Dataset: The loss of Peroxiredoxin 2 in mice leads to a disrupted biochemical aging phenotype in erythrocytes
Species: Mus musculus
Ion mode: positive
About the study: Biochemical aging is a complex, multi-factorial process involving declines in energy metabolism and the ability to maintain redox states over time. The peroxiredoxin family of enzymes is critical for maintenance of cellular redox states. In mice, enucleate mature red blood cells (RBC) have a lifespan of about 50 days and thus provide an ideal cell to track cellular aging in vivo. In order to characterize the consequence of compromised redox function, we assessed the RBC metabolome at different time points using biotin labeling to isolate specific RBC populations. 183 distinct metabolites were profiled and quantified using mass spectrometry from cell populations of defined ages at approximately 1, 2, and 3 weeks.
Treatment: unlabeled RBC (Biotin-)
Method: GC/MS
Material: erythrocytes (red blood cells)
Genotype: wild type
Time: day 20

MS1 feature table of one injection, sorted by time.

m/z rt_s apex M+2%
76.8 312 2.5e5 -
189.8 312 8.1e4 -
146.7 312 2.8e5 -
120.1 313 8.6e4 -
187.9 313 6.7e4 -
100.0 313 1.7e5 -
242.2 313 1.2e5 -
72.1 314 2.1e5 -
71.3 314 7.9e4 -
209.1 315 9.9e4 -
66.2 315 7.2e4 -
265.2 315 6.2e4 -
51.0 316 6.2e4 -
267.2 316 8.4e4 -
205.2 317 8.2e4 -
151.1 317 7.1e4 -
87.1 317 6.4e4 -
149.1 317 1.0e5 -
179.2 317 8.6e4 -
206.6 317 1.7e5 -
196.3 318 7.7e4 -
130.9 318 7.4e4 -
71.1 318 7.0e4 -
96.2 318 6.6e4 -
84.2 318 1.7e5 -
100.1 318 8.6e4 -
132.8 318 7.9e4 -
66.3 318 7.5e4 -
119.6 318 7.0e4 -
72.0 319 1.7e5 -
281.3 319 2.3e5 -
117.0 319 8.8e4 -
189.2 319 7.7e4 -
90.2 319 2.8e5 -
133.2 319 1.6e5 -
267.0 319 7.6e4 -
132.0 319 7.3e4 -
104.1 319 6.8e4 -
105.1 319 2.5e5 -
146.5 319 1.8e5 -
